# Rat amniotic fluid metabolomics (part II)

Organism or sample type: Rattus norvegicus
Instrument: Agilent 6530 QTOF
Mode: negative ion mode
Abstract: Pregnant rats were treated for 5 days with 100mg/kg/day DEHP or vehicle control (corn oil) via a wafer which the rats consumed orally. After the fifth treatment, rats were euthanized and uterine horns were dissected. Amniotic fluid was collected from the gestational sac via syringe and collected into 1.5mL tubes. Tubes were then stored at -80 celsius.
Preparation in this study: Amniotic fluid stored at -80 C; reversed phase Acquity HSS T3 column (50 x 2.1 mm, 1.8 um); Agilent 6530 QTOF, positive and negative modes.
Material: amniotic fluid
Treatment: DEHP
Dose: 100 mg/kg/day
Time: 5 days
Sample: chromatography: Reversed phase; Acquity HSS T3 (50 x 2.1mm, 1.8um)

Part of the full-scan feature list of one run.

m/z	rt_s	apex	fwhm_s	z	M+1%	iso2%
137.895	1578	9.4e2	8	-	-	-
138.892	1578	1.6e3	6	-	-	-
287.834	1578	1.3e3	10	-	-	-
219.836	1578	1.3e3	7	-	-	-
414.887	1578	9.8e2	30	-	-	-
249.843	1579	2.2e3	28	-	-	-
291.789	1579	1.1e3	42	-	-	-
287.837	1580	1.5e3	7	-	-	-
173.958	1580	1.3e3	9	-	-	-
174.875	1580	1.2e3	23	-	-	-
246.890	1580	1.1e3	7	-	-	-
132.871	1581	2.2e3	8	-	-	-
164.838	1581	1.4e3	78	-	-	-
195.812	1582	1.9e3	9	-	-	-
917.611	1582	1.4e3	11	1	70	26
821.632	1582	2.8e3	7	1	53	51
957.974	1582	2.5e3	5	-	-	-
956.975	1582	1.8e3	91	-	-	-
899.648	1583	2.8e3	6	1	55	-
961.620	1583	1.4e3	7	1	68	28
967.636	1583	1.2e3	8	-	-	-
291.785	1583	1.1e3	7	-	-	-
889.617	1583	1.0e3	8	-	-	-
184.907	1584	9.4e2	4	-	-	-
158.893	1584	1.1e3	55	-	-	-
269.840	1585	1.2e3	10	-	-	-
165.894	1585	1.9e3	9	-	-	-
232.915	1586	1.4e3	22	-	-	-
199.805	1586	1.0e3	22	-	-	-
268.849	1587	1.3e3	9	-	-	-
145.032	1588	1.5e3	227	-	-	-
169.835	1588	1.1e3	28	-	-	-
167.837	1588	9.6e2	14	-	-	-
173.927	1589	4.9e3	21	-	-	-
915.636	1589	1.8e3	8	1	74	56
115.955	1589	1.7e3	12	-	-	-
847.648	1590	4.8e3	8	1	63	58
227.201	1590	1.3e3	25	-	-	-
174.875	1590	1.2e3	33	-	-	-
201.886	1590	3.4e3	28	-	-	-
